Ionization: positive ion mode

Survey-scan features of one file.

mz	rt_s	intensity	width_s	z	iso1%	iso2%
452.884	179	6.9e3	2	3	67	-
558.287	180	1.3e4	2	2	53	-
437.253	180	1.1e4	3	2	38	-
265.223	180	1.9e4	1	-	-	-
183.185	180	1.3e4	2	1	14	-
664.663	180	7.7e3	2	3	112	-
405.524	180	5.7e3	2	-	-	-
123.040	180	1.2e4	129	-	-	-
331.091	181	7.9e3	2	-	-	-
231.908	181	9.2e3	20	-	-	-
120.081	181	7.4e3	1	-	-	-
151.035	181	7.4e3	41	1	12	-
101.949	181	6.7e3	24	-	-	-
280.097	181	6.0e3	2	-	-	-
333.831	181	7.8e3	2	3	47	-
607.820	182	8.2e3	2	-	-	-
608.384	182	1.0e4	2	-	-	-
283.096	182	1.1e4	2	-	-	-
226.105	182	7.8e3	2	-	-	-
151.058	182	7.5e3	2	-	-	-
553.950	182	6.7e3	3	3	86	-
186.112	183	1.0e4	2	-	-	-
274.137	183	1.0e4	3	-	-	-
478.292	183	6.9e3	3	2	50	-
520.266	184	7.4e3	2	3	87	-
360.213	184	6.0e3	2	-	-	-
141.958	184	7.3e3	59	-	-	-
458.505	184	5.8e3	2	-	-	-
633.825	184	6.2e3	2	2	46	-
481.236	185	2.5e4	2	3	79	-
627.979	185	8.3e3	2	-	-	-
721.344	185	6.6e3	2	2	77	-
251.023	185	6.6e3	3	-	-	-
556.990	185	1.0e4	3	3	110	-
336.168	185	3.5e4	2	1	20	-
652.407	185	6.6e3	1	-	-	-
423.573	186	1.0e4	2	3	73	-
505.595	186	7.3e3	2	3	76	-
486.584	186	1.4e4	2	3	78	-
548.049	187	2.6e4	2	-	-	-
547.799	187	2.1e4	2	2	75	-
651.325	187	2.0e4	2	3	89	-
243.206	187	1.4e4	2	1	16	-
255.942	187	1.0e4	3	-	-	-
726.340	187	9.2e3	2	2	79	-
548.552	187	7.8e3	2	-	-	-
730.059	187	7.1e3	2	3	126	-
326.826	187	4.9e4	2	3	56	-
489.735	187	4.1e4	2	2	50	-
470.983	187	2.7e4	2	-	-	-
680.358	187	2.4e4	2	1	32	10
940.507	187	2.2e4	2	1	49	14
481.750	187	1.2e4	2	2	53	-
556.324	187	5.7e3	3	3	86	-
461.756	187	5.7e3	2	-	-	-
471.486	187	5.5e3	2	-	-	-
726.331	189	7.9e3	2	3	94	-
545.254	189	1.8e4	2	2	33	-
545.006	189	1.4e4	2	2	81	-
273.166	189	1.2e4	3	-	-	-
229.142	189	1.2e4	2	-	-	-
260.185	189	1.1e4	2	-	-	-
726.667	189	6.7e3	3	3	82	-
239.088	190	3.3e4	3	-	-	-
229.139	190	1.0e4	7	-	-	-
600.002	190	9.3e3	2	1	21	-
217.107	190	7.6e3	2	-	-	-
450.253	190	6.4e3	2	-	-	-
450.504	190	6.0e3	2	-	-	-
220.096	190	6.2e3	3	-	-	-
394.196	190	1.0e4	2	-	-	-
204.105	190	1.5e4	2	1	11	-
477.306	191	7.5e3	3	2	55	-
241.105	191	5.7e3	3	-	-	-
120.080	191	1.6e4	2	1	8	-
192.102	191	1.3e4	2	1	12	-
147.537	191	9.0e3	2	-	-	-
138.531	191	6.3e3	2	-	-	-
581.321	192	5.9e3	3	2	73	-
430.242	193	2.9e4	2	1	20	-
576.321	194	3.9e4	3	-	-	-
576.071	194	3.1e4	2	2	90	-
576.823	194	1.3e4	3	-	-	-
767.753	194	8.5e3	2	3	118	-
431.708	194	1.7e4	2	2	48	-
791.420	194	6.8e3	2	2	63	-
239.969	194	6.4e3	3	-	-	-
618.971	194	6.3e3	2	-	-	-
633.539	195	6.3e3	2	-	-	-
622.348	196	4.5e4	2	2	65	-
633.339	196	1.9e4	2	2	59	-
641.325	196	1.8e4	2	2	57	-
427.885	196	2.1e4	2	3	65	-
259.199	196	2.0e4	3	1	13	-
347.089	196	1.1e4	2	1	17	-
563.808	196	5.5e3	2	1	32	-
718.027	196	2.5e4	2	3	118	-
203.063	196	9.4e3	4	-	-	-
548.510	196	8.7e3	2	-	-	-
548.261	196	8.5e3	2	2	64	-
140.998	196	6.9e3	3	-	-	-
730.679	196	6.3e3	2	3	108	-
255.945	197	1.2e4	21	-	-	-
553.782	197	9.4e3	3	-	-	-
553.533	197	7.9e3	3	2	75	-
151.035	197	6.0e3	58	-	-	-
471.941	198	7.2e3	2	3	91	-
741.710	198	2.4e4	2	3	108	-
299.109	198	2.2e4	2	1	13	-
557.303	198	1.6e4	2	3	83	-
566.268	198	8.1e3	2	1	15	-
239.966	198	7.0e3	17	-	-	-
566.021	198	6.8e3	2	2	85	-
819.347	199	1.8e4	4	-	-	-
909.829	199	1.8e4	4	3	98	-
666.851	199	9.3e3	3	2	71	-
819.048	199	3.4e4	4	-	-	-
910.052	199	2.3e4	4	-	-	-
909.940	199	2.1e4	4	-	-	-
682.710	199	1.4e4	4	-	-	-
910.275	199	1.4e4	4	-	-	-
682.876	199	1.1e4	4	-	-	-
910.385	199	8.8e3	3	-	-	-
744.684	200	3.1e4	4	-	-	-
769.154	200	2.6e4	2	-	-	-
769.336	200	2.2e4	2	-	-	-
185.115	200	1.9e4	3	-	-	-
743.394	200	1.3e4	2	3	105	-
705.142	200	2.4e4	3	-	-	-
705.305	200	2.2e4	2	-	-	-
705.479	200	1.0e4	2	-	-	-
591.645	200	6.2e3	2	3	94	-
689.020	200	1.1e4	2	3	102	-
279.092	201	8.4e3	32	-	-	-
769.245	201	2.6e4	3	-	-	-
240.150	201	1.8e4	3	1	17	-
370.504	201	5.5e3	2	3	60	-
536.280	201	3.3e4	2	2	57	-
846.065	201	2.1e4	6	-	-	-
846.170	201	2.0e4	5	-	-	-
769.427	201	1.7e4	3	-	-	-
769.608	201	8.4e3	3	-	-	-
846.468	201	7.1e3	2	-	-	-
940.068	202	1.6e4	5	-	-	-
939.960	202	1.6e4	5	-	-	-
939.844	202	1.3e4	3	3	109	-
940.295	202	9.6e3	4	-	-	-
940.404	202	6.5e3	5	-	-	-
566.803	202	1.6e4	3	-	-	-
679.760	202	1.4e4	2	-	-	-
679.560	202	7.3e3	2	1	29	-
639.028	202	6.5e3	2	3	105	-
675.331	202	6.1e3	2	3	98	-
567.135	202	5.7e3	3	-	-	-
566.636	202	1.5e4	2	3	60	-
679.963	202	1.4e4	2	-	-	-
680.162	202	9.6e3	2	-	-	-
566.470	202	8.4e3	2	2	106	-
942.394	202	7.2e3	2	2	73	-
680.362	202	6.2e3	3	-	-	-
998.565	203	5.8e3	3	-	-	-
726.910	203	5.7e3	2	-	-	-
830.458	204	2.0e4	3	-	-	-
922.614	204	1.4e4	3	-	-	-
922.503	204	1.4e4	4	-	-	-
830.658	204	1.2e4	3	-	-	-
656.150	204	7.0e3	2	-	-	-
819.686	204	5.5e3	2	2	58	-
830.356	204	2.1e4	3	-	-	-
755.054	204	1.9e4	3	-	-	-
922.391	204	1.2e4	3	3	106	-
922.837	204	8.5e3	3	-	-	-
692.300	204	7.6e3	3	-	-	-
830.856	204	6.2e3	3	-	-	-
922.951	204	5.6e3	2	-	-	-
699.008	204	5.6e3	2	3	85	-
584.351	205	1.5e4	2	3	88	-
991.184	205	6.4e3	3	-	-	-
991.319	205	6.2e3	3	-	-	-
654.148	205	3.9e4	2	-	-	-
625.922	205	8.2e3	3	-	-	-
626.125	205	8.2e3	2	-	-	-
626.324	205	6.6e3	2	-	-	-
661.727	205	5.7e3	2	-	-	-
511.328	205	5.5e3	2	2	59	-
654.141	205	4.2e4	2	-	-	-
654.345	205	4.1e4	2	-	-	-
545.291	205	2.9e4	2	3	59	-
654.546	205	2.5e4	2	-	-	-
545.455	205	2.5e4	2	-	-	-
653.939	205	2.3e4	2	1	24	-
545.120	205	1.5e4	2	-	-	-
654.742	205	1.4e4	2	-	-	-
817.425	205	1.2e4	2	2	54	-
545.789	205	1.1e4	3	-	-	-
817.171	205	6.9e3	2	2	138	-
388.193	206	3.9e4	2	2	43	-
203.063	206	1.3e4	3	1	12	-
817.181	206	6.2e3	3	-	-	-
661.928	206	5.7e3	3	-	-	-
805.187	206	1.3e4	2	1	20	-
805.384	206	1.2e4	2	-	-	-
661.735	206	5.6e3	2	-	-	-
805.581	206	1.1e4	2	-	-	-
637.865	207	8.6e3	2	-	-	-
638.355	207	8.4e3	3	-	-	-
533.342	207	6.2e3	3	2	54	-
691.359	207	6.6e3	2	3	105	-
648.341	208	1.6e4	2	1	25	-
540.453	208	5.8e3	3	-	-	-
810.165	208	5.6e3	2	2	159	-
648.539	208	2.6e4	2	1	5	-
648.738	208	2.5e4	2	-	-	-
648.946	208	1.4e4	2	-	-	-
600.507	208	1.2e4	2	-	-	-
540.621	208	1.1e4	2	3	62	-
810.423	208	1.1e4	2	2	63	-
540.789	208	1.0e4	2	-	-	-
649.142	208	9.3e3	2	-	-	-
563.124	208	8.5e3	3	-	-	-
555.356	208	7.7e3	2	2	51	-
563.318	208	6.5e3	3	-	-	-
600.307	209	1.2e4	2	-	-	-
600.106	209	8.6e3	3	-	-	-
563.116	209	7.5e3	2	-	-	-
750.130	209	7.2e3	2	2	57	-
600.706	209	6.9e3	2	-	-	-
469.434	209	5.6e3	2	-	-	-
304.246	209	8.6e3	2	-	-	-
331.209	210	8.3e3	4	-	-	-
577.364	210	7.0e3	2	2	55	-
158.028	211	2.2e4	130	-	-	-
298.046	211	4.5e4	2	-	-	-
198.940	211	1.8e4	1	-	-	-
188.919	211	1.2e4	1	-	-	-
280.099	211	7.8e3	1	-	-	-
167.012	211	1.5e4	85	-	-	-
81.521	211	1.1e4	92	-	-	-
156.041	211	8.6e3	129	-	-	-
778.403	212	1.8e4	3	2	59	-
630.512	212	6.0e3	2	-	-	-
622.925	212	3.6e4	2	-	-	-
623.125	212	3.2e4	3	-	-	-
622.721	212	2.2e4	2	1	19	-
623.324	212	2.1e4	2	-	-	-
778.650	212	1.7e4	3	-	-	-
623.523	212	1.1e4	3	-	-	-
193.131	213	9.6e3	2	-	-	-
544.028	213	7.4e3	2	2	44	-
543.778	213	6.8e3	2	2	77	-
551.787	213	6.5e3	2	-	-	-
621.395	213	6.2e3	2	2	62	-
724.701	213	5.5e3	3	3	110	-
255.942	214	1.1e4	4	-	-	-
847.963	214	8.6e3	3	2	70	-
848.214	214	8.6e3	2	-	-	-
678.973	214	7.2e3	2	-	-	-
678.371	214	6.6e3	2	-	-	-
678.773	214	1.0e4	2	-	-	-
594.544	214	2.8e4	2	2	36	-
792.052	214	1.4e4	2	3	129	-
786.727	214	9.0e3	2	3	120	-
604.031	214	5.8e3	2	-	-	-
594.288	214	2.0e4	2	2	90	-
643.405	215	5.8e3	2	2	62	-
476.907	216	4.0e4	2	3	70	-
706.870	216	3.1e4	2	2	78	-
714.856	216	2.9e4	2	2	72	-
613.341	216	2.1e4	2	2	64	-
725.844	216	7.8e3	2	2	91	-
489.556	216	7.3e3	2	3	74	-
471.579	216	6.5e3	2	3	93	-
734.323	216	6.1e3	2	2	51	-
717.860	216	5.6e3	2	2	81	-
634.344	217	5.8e3	2	-	-	-
149.058	217	1.4e4	3	1	12	-
118.065	217	9.0e3	75	-	-	-
199.129	217	6.2e3	1	-	-	-
239.966	218	7.2e3	8	-	-	-
656.062	218	7.2e3	2	2	53	-
525.050	218	6.1e3	3	-	-	-
655.813	218	5.6e3	3	2	107	-
646.573	218	5.0e4	2	2	43	-
646.321	218	3.2e4	3	1	26	-
861.428	218	1.2e4	3	3	140	-
736.398	219	1.5e4	2	2	51	-
736.147	219	9.8e3	2	2	136	-
786.427	219	6.9e3	2	3	122	-
112.978	219	1.1e4	104	-	-	-
788.931	219	6.9e3	2	2	55	-
441.245	219	7.5e3	9	-	-	-
255.945	219	1.1e4	8	-	-	-
82.014	219	5.5e3	127	-	-	-
184.003	220	1.2e4	104	-	-	-
711.398	221	1.2e4	2	2	81	-
884.689	221	8.8e3	2	-	-	-
884.879	221	8.5e3	2	-	-	-
737.236	221	7.4e3	3	3	112	-
885.083	221	6.0e3	2	-	-	-
736.702	221	1.5e4	2	3	114	-
884.675	221	9.6e3	3	-	-	-
749.350	221	8.5e3	2	3	114	-
884.476	221	8.3e3	2	1	26	-
562.517	221	9.1e3	2	-	-	-
562.270	221	8.8e3	2	2	79	-
744.030	221	5.5e3	2	-	-	-
197.173	222	1.1e4	194	-	-	-
523.003	222	6.3e3	2	3	76	-
537.676	223	6.7e3	2	3	88	-
857.456	223	1.1e4	2	3	157	-
141.000	223	8.1e3	51	-	-	-
643.598	223	5.9e3	2	-	-	-
653.082	223	5.7e3	2	-	-	-
218.151	223	5.6e3	22	-	-	-
552.354	224	7.5e3	2	3	78	-
255.942	225	1.1e4	9	-	-	-
567.027	225	6.8e3	2	3	103	-
837.456	225	7.5e3	2	-	-	-
239.966	225	7.1e3	7	-	-	-
326.084	225	6.7e3	2	-	-	-
837.252	226	5.6e3	3	-	-	-
773.164	226	1.3e4	2	2	48	-
773.416	226	1.1e4	2	-	-	-
946.503	226	1.1e4	2	-	-	-
768.233	226	9.7e3	3	3	87	-
921.882	226	7.6e3	3	-	-	-
788.757	226	6.8e3	3	3	111	-
582.038	226	6.5e3	2	-	-	-
946.909	226	6.2e3	2	-	-	-
914.094	226	4.8e4	2	1	7	-
914.291	226	4.0e4	2	-	-	-
761.748	226	3.7e4	2	3	119	-
913.894	226	3.5e4	2	1	19	-
762.246	226	2.9e4	3	-	-	-
914.489	226	2.8e4	2	-	-	-
761.580	226	1.9e4	3	1	52	-
914.697	226	1.5e4	3	-	-	-
913.688	226	1.3e4	2	-	-	-
768.242	226	9.9e3	2	3	85	-
946.703	226	9.8e3	3	-	-	-
788.931	226	8.8e3	3	3	80	-
921.681	226	8.5e3	3	-	-	-
768.071	226	7.5e3	2	3	144	-
772.911	226	6.7e3	2	-	-	-
921.483	226	6.3e3	2	-	-	-
922.082	226	5.9e3	3	-	-	-
946.310	227	6.6e3	3	-	-	-
596.375	227	6.1e3	3	3	101	-
598.029	227	5.8e3	2	3	75	-
165.070	227	2.0e4	2	-	-	-
152.061	227	1.5e4	2	1	12	-
255.945	227	1.1e4	9	-	-	-
385.146	228	1.5e4	2	-	-	-
452.193	228	7.6e3	2	-	-	-
611.054	228	6.5e3	2	3	83	-
625.730	229	6.5e3	2	3	84	-
165.046	229	5.5e3	2	-	-	-
872.225	230	9.9e3	2	-	-	-
871.972	230	9.0e3	3	2	69	-
844.249	230	7.3e3	2	-	-	-
844.452	230	6.9e3	3	-	-	-
844.053	230	5.7e3	3	-	-	-
640.405	230	5.5e3	2	3	96	-
152.061	231	1.9e4	2	1	13	-
166.075	231	7.9e3	2	-	-	-
165.069	231	2.9e4	2	-	-	-
866.867	231	1.2e4	2	-	-	-
758.567	231	9.7e3	21	1	47	-
239.966	231	6.9e3	6	-	-	-
648.685	232	1.9e4	3	3	96	-
778.411	232	1.6e4	3	-	-	-
778.215	232	1.2e4	3	1	18	-
778.619	232	1.1e4	3	-	-	-
649.185	232	1.1e4	3	-	-	-
866.668	232	1.0e4	2	-	-	-
867.069	232	1.0e4	2	-	-	-
778.816	232	8.4e3	3	-	-	-
649.343	232	6.9e3	2	-	-	-
648.850	232	2.1e4	3	-	-	-
648.517	232	9.4e3	3	-	-	-
778.014	232	6.1e3	3	-	-	-
158.961	233	7.0e3	51	-	-	-
833.771	233	5.5e3	3	2	66	-
715.055	233	1.2e4	2	3	76	-
539.845	233	5.6e3	2	-	-	-
550.849	234	6.9e3	2	2	60	-
552.090	234	6.8e3	3	2	60	-
167.011	234	1.1e4	10	-	-	-
279.092	234	7.9e3	33	-	-	-
552.340	234	5.9e3	2	-	-	-
563.349	235	8.5e3	2	-	-	-
562.108	235	7.9e3	2	-	-	-
563.095	235	7.0e3	2	2	70	-
561.858	235	6.9e3	2	2	68	-
786.597	235	8.7e3	8	1	43	-
573.114	235	1.1e4	3	-	-	-
574.353	235	9.8e3	2	-	-	-
572.867	236	8.4e3	2	2	89	-
574.101	236	8.1e3	2	2	82	-
399.769	236	6.8e3	22	2	46	-
